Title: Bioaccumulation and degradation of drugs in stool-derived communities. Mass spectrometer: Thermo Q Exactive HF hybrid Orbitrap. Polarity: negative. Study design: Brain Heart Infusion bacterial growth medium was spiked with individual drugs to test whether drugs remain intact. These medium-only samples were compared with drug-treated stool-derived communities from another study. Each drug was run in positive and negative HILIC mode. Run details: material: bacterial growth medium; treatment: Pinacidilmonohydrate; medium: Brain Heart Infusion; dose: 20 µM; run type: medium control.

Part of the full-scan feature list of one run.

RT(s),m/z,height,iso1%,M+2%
85,306.120,1.6e5,-,-
85,182.057,1.6e5,-,-
86,313.141,4.1e5,-,-
86,367.162,3.4e5,-,-
86,332.021,2.6e5,-,-
86,96.008,2.1e5,-,-
86,303.083,1.9e5,-,-
86,133.078,1.1e6,-,-
86,125.046,9.2e5,-,-
86,290.125,2.4e5,-,-
86,246.065,1.9e5,-,-
86,213.088,1.8e5,-,-
86,198.077,1.5e5,-,-
86,391.136,1.4e5,-,-
86,275.095,1.3e5,-,-
86,318.119,1.3e5,-,-
87,100.933,9.2e5,-,-
87,201.088,5.4e5,-,-
87,246.088,5.0e5,16,-
87,215.973,2.5e5,-,-
87,232.975,2.0e5,-,-
87,193.036,1.4e5,-,-
87,156.072,1.4e5,-,-
87,263.071,1.1e6,-,-
87,369.130,3.5e5,-,-
87,203.082,2.1e5,-,-
87,126.066,1.7e5,-,-
87,410.160,1.5e5,-,-
88,216.087,1.3e6,14,-
88,311.169,1.5e5,-,-
88,248.033,5.0e5,13,31
88,156.031,3.6e5,-,-
88,218.026,1.5e5,-,-
88,168.102,1.3e5,-,-
89,133.076,5.3e5,-,-
89,346.115,5.0e5,19,-
89,258.062,4.3e5,-,-
89,339.123,2.0e5,-,-
89,298.104,1.9e5,-,-
89,179.034,1.8e5,-,-
89,156.100,1.7e5,-,-
89,182.996,5.5e5,-,-
89,152.035,2.6e5,-,-
89,259.094,1.6e5,-,-
89,316.107,3.8e5,-,-
89,398.193,2.6e5,-,-
89,300.073,1.8e5,-,-
90,454.184,5.9e5,21,-
90,326.050,4.3e5,-,-
90,310.120,3.9e5,24,-
90,333.083,2.4e5,-,-
90,183.041,1.5e5,-,-
90,196.072,6.3e5,-,-
90,248.023,5.3e5,-,-
90,176.082,2.8e5,-,-
90,235.926,2.1e5,-,-
90,303.027,1.5e5,-,-
90,325.184,1.5e5,-,-
90,362.092,1.4e5,-,-
91,296.042,1.6e5,-,-
91,270.066,3.8e5,-,-
91,204.992,1.4e5,-,-
92,430.219,1.7e5,-,-
92,245.045,1.6e5,-,-
92,87.023,1.5e5,-,-
92,424.176,7.8e5,15,-
92,200.056,3.7e5,-,-
92,376.181,3.2e5,-,-
92,264.088,2.0e5,-,-
92,214.108,3.2e5,-,-
92,224.104,2.4e5,-,-
92,291.200,2.0e5,-,-
92,155.046,1.6e5,-,-
92,342.027,1.4e5,-,-
93,184.043,2.6e5,-,-
93,252.948,2.3e5,-,-
93,270.110,1.4e5,-,-
93,305.216,1.4e5,-,-
93,232.939,1.3e5,-,-
93,189.033,9.7e5,-,-
93,457.231,1.8e5,-,-
94,172.061,1.2e6,9,-
94,302.092,4.7e5,-,-
94,470.160,2.9e5,26,-
94,128.071,4.4e5,-,-
94,113.006,3.5e5,-,-
94,277.184,2.5e5,-,-
94,500.225,2.0e5,-,-
94,278.100,1.6e5,-,-
95,215.103,7.3e5,12,-
95,236.056,6.5e5,19,-
95,233.028,3.8e5,-,-
95,261.059,2.2e5,-,-
95,257.114,1.9e5,-,-
95,348.076,1.7e5,-,-
95,155.011,1.7e5,-,-
95,209.066,1.5e5,-,-
95,217.054,1.5e5,-,-
95,357.079,1.4e5,-,-
95,61.987,9.1e5,-,-
95,188.056,7.1e5,-,-
95,362.149,5.4e5,18,28
95,321.109,4.2e5,-,-
95,414.188,4.0e5,-,-
95,279.093,3.4e5,-,-
95,127.000,3.1e5,-,-
95,478.186,3.0e5,-,-
95,446.215,2.9e5,-,-
95,181.017,2.9e5,-,-
95,147.026,2.6e5,-,-
95,88.011,2.5e5,-,-
95,410.134,2.3e5,-,-
95,174.023,2.3e5,-,-
95,187.022,2.2e5,-,-
95,165.019,2.2e5,-,-
95,292.997,1.9e5,-,-
95,431.161,1.8e5,-,-
95,294.119,1.6e5,-,-
95,460.230,1.5e5,-,-
95,381.116,1.5e5,-,-
95,461.087,1.5e5,-,-
95,260.970,1.4e5,-,-
95,349.013,1.4e5,-,-
95,247.063,1.1e6,10,-
95,177.022,8.8e5,-,-
95,239.077,8.3e5,-,-
95,101.024,7.4e5,-,-
95,218.960,6.8e5,-,-
95,191.001,4.4e5,-,-
95,246.067,2.6e5,-,-
95,261.079,2.5e5,-,-
95,189.040,2.4e5,-,-
95,87.023,1.8e5,-,-
95,347.146,1.7e5,-,-
95,330.052,1.5e5,-,-
95,86.993,1.5e5,-,-
95,145.031,1.4e5,-,-
95,249.019,1.3e5,-,-
95,152.996,1.3e5,-,-
96,389.168,3.1e5,-,-
96,183.077,1.5e5,-,-
96,160.061,1.1e6,-,-
96,393.134,8.0e5,-,-
96,82.953,7.7e5,-,-
96,129.019,7.6e5,-,-
96,372.160,4.8e5,-,-
96,440.166,3.7e5,-,-
96,175.061,3.0e5,-,-
96,383.144,2.4e5,-,-
96,402.188,2.3e5,-,-
96,80.964,2.2e5,-,-
96,73.029,2.1e5,-,-
96,522.177,1.8e5,-,-
96,403.172,1.6e5,-,-
97,277.096,9.6e5,-,-
97,254.089,8.2e5,-,-
97,325.081,8.1e5,15,33
97,469.231,7.4e5,23,-
97,268.105,4.7e5,-,-
97,197.042,3.8e5,-,-
97,341.045,3.5e5,-,-
97,170.023,3.5e5,-,-
97,133.611,1.8e5,-,-
97,281.026,1.7e5,-,-
97,134.484,1.7e5,-,-
97,319.003,1.7e5,-,-
97,437.123,1.6e5,-,-
97,242.175,1.4e5,-,-
97,142.995,1.3e5,-,-
97,371.146,1.3e5,-,-
97,60.279,7.0e5,-,-
97,242.117,5.7e5,-,-
97,285.055,4.9e5,29,-
97,419.150,1.6e5,-,-
97,60.280,6.8e5,-,-
97,376.174,4.7e5,20,-
97,222.063,4.4e5,-,-
97,387.050,3.9e5,-,-
97,107.035,3.2e5,-,-
97,374.172,3.2e5,-,-
97,614.287,2.8e5,-,-
97,159.007,2.5e5,-,-
97,313.131,2.4e5,-,-
97,450.189,1.9e5,-,-
97,359.136,1.8e5,-,-
97,458.178,1.7e5,-,-
97,120.811,1.7e5,-,-
97,139.006,1.5e5,-,-
97,339.096,1.4e5,-,-
98,197.129,1.4e6,9,-
98,180.052,4.8e5,-,-
98,527.182,2.5e5,-,-
98,224.005,2.2e5,-,-
98,483.448,1.8e5,-,-
98,779.293,1.6e5,-,-
98,505.229,4.0e5,29,-
98,167.056,3.3e5,-,-
98,395.077,1.7e5,-,-
98,208.028,1.4e5,-,-
98,310.120,1.3e5,-,-
99,309.107,3.8e5,-,-
99,358.162,2.2e5,-,-
99,616.299,2.2e5,-,-
99,111.019,1.4e6,-,-
99,220.098,3.6e5,-,-
99,529.125,2.7e5,-,-
99,121.297,1.6e5,-,-
100,413.183,2.4e5,-,-
100,471.173,2.3e5,-,-
100,373.089,2.2e5,-,-
100,487.115,1.4e5,-,-
100,208.061,4.8e5,-,-
100,135.011,3.3e5,-,-
100,273.109,2.4e5,-,-
100,453.082,2.0e5,-,-
100,288.109,2.0e5,-,-
100,416.132,1.9e5,-,-
100,371.071,1.8e5,-,-
100,344.074,1.8e5,-,-
100,349.013,1.6e5,-,-
100,232.028,1.3e5,-,-
100,121.299,1.3e5,-,-
100,247.056,1.3e5,-,-
100,342.987,1.3e6,-,-
100,495.118,8.3e5,30,-
100,200.056,7.3e5,-,-
100,339.065,6.0e5,-,-
100,140.035,3.9e5,-,-
100,311.050,3.9e5,-,-
100,404.131,3.8e5,-,-
100,246.063,3.6e5,-,-
100,459.174,3.4e5,-,-
100,299.034,3.4e5,-,-
100,389.062,2.7e5,-,-
100,234.956,2.3e5,-,-
100,570.242,2.2e5,-,-
100,391.136,2.0e5,-,-
100,267.010,1.7e5,-,-
100,403.077,1.6e5,-,-
100,242.001,1.5e5,-,-
100,89.263,1.5e5,-,-
100,542.226,1.4e5,-,-
101,327.024,1.6e6,11,38
101,333.094,9.0e5,16,-
101,60.766,7.9e5,-,-
101,61.987,6.9e5,-,-
101,60.765,5.8e5,-,-
101,244.059,5.8e5,-,-
101,72.268,5.1e5,-,-
101,405.115,5.0e5,-,-
101,385.089,4.6e5,-,-
101,518.226,4.6e5,-,-
101,72.266,4.5e5,-,-
101,379.082,4.4e5,-,-
101,152.035,3.3e5,-,-
101,388.993,3.2e5,-,-
101,494.123,2.6e5,-,-
101,421.093,2.0e5,-,-
101,383.991,2.0e5,-,-
101,487.133,1.8e5,-,-
101,421.068,1.8e5,-,-
101,437.241,1.8e5,-,-
101,432.126,1.7e5,-,-
101,517.215,1.7e5,-,-
101,184.958,1.5e5,-,-
101,328.152,1.4e5,-,-
101,264.063,1.4e5,-,-
101,171.007,1.4e5,-,-
101,66.143,1.3e5,-,-
101,347.073,1.1e6,12,-
101,110.024,8.5e5,-,-
101,448.158,8.3e5,25,-
101,136.028,4.9e5,-,-
101,452.131,4.3e5,-,-
101,381.061,2.9e5,-,-
101,360.998,2.7e5,-,-
101,361.089,2.1e5,-,-
101,472.104,2.0e5,-,-
101,153.030,1.7e5,-,-
101,507.174,1.5e5,-,-
102,544.169,1.4e6,33,-
102,518.145,5.8e5,-,-
102,118.040,4.5e5,-,-
102,141.019,3.3e5,-,-
102,504.184,2.1e5,-,-
102,181.036,2.1e5,-,-
102,572.258,1.9e5,-,-
102,507.141,1.8e5,-,-
102,259.094,1.5e5,-,-
102,313.032,1.3e5,-,-
102,379.101,1.2e6,17,-
102,94.994,6.5e5,-,-
102,260.114,6.3e5,-,-
102,493.126,2.7e5,-,-
102,534.294,2.1e5,-,-
102,375.116,2.1e5,-,-
102,363.029,1.6e5,-,-
102,188.933,1.5e5,-,-
103,322.105,7.4e5,17,-
103,82.953,7.2e5,-,-
103,244.082,5.6e5,-,-
103,262.039,5.0e5,-,-
103,451.067,4.8e5,-,-
103,503.200,4.4e5,-,-
103,92.025,4.2e5,-,-
103,245.114,3.8e5,-,-
103,103.003,2.9e5,-,-
103,347.111,2.8e5,-,-
103,349.127,2.3e5,-,-
103,312.061,2.2e5,-,-
103,244.130,1.9e5,-,-
103,291.083,1.9e5,-,-
103,517.148,1.8e5,-,-
103,577.205,1.7e5,-,-
103,435.119,6.7e5,-,-
103,567.197,5.4e5,27,-
103,383.132,4.2e5,-,-
103,386.132,3.7e5,-,-
103,276.060,3.2e5,-,-
103,317.978,3.2e5,-,-
103,402.129,2.8e5,-,-
103,370.100,2.4e5,-,-
103,100.003,2.1e5,-,-
103,299.016,2.1e5,-,-
103,246.044,1.8e5,-,-
103,78.274,1.6e5,-,-
103,198.088,1.5e6,9,-
103,508.216,1.5e6,25,-
103,281.088,1.4e6,-,-
103,201.088,7.2e5,-,-
103,476.179,6.7e5,33,-
103,263.071,6.6e5,-,-
103,354.106,6.0e5,-,-
103,335.111,3.4e5,-,-
103,488.180,3.2e5,-,-
103,540.176,2.7e5,-,-
103,305.043,2.5e5,-,-
103,146.045,2.4e5,-,-
103,292.083,2.1e5,-,-
103,329.192,2.0e5,-,-
103,212.069,1.7e5,-,-
103,317.007,1.7e5,-,-
103,132.029,1.7e5,-,-
103,78.275,1.4e5,-,-
103,216.033,1.4e5,-,-
104,188.002,1.2e6,-,-
104,148.043,1.0e6,-,-
104,191.049,9.4e5,-,-
104,155.082,7.9e5,-,-
104,169.098,6.0e5,-,-
104,167.082,5.3e5,-,-
104,408.117,3.9e5,-,-
104,139.051,3.8e5,-,-
104,411.153,3.7e5,-,-
104,471.185,3.5e5,-,-
104,358.199,2.8e5,-,-
104,127.050,2.5e5,-,-
104,413.168,2.5e5,-,-
104,299.125,2.3e5,-,-
104,490.195,2.3e5,-,-
104,204.981,2.1e5,-,-
104,235.082,2.0e5,-,-
104,116.542,1.7e5,-,-
104,407.018,1.4e5,-,-
104,61.534,1.3e5,-,-
104,78.025,9.3e5,-,-
104,78.023,9.0e5,-,-
104,512.157,7.4e5,24,-
104,329.135,7.3e5,-,-
104,458.146,6.2e5,-,-
104,399.152,5.7e5,-,-
104,362.092,3.7e5,-,-
104,267.060,3.5e5,-,-
104,453.072,2.5e5,-,-
104,310.552,2.3e5,-,-
104,200.070,2.2e5,-,-
104,433.134,2.2e5,-,-
104,313.650,2.2e5,-,-
104,201.034,2.0e5,-,-
104,421.135,1.9e5,-,-
104,220.065,1.8e5,-,-
104,116.544,1.7e5,-,-
104,465.072,1.6e5,-,-
104,273.017,1.5e5,-,-
104,128.959,1.5e5,-,-
104,520.089,1.4e5,-,-
104,403.130,1.3e5,-,-
105,273.146,3.0e5,-,-
105,312.995,2.2e5,-,-
105,282.091,2.0e5,-,-
105,310.997,1.9e5,-,-
105,382.162,1.5e5,-,-
105,249.055,1.5e6,-,-
105,541.173,9.5e5,26,-
105,321.109,9.0e5,-,-
105,291.099,8.9e5,-,-
105,411.225,5.1e5,-,-
105,350.051,4.9e5,-,-
105,474.094,3.7e5,-,-
105,364.067,2.8e5,-,-
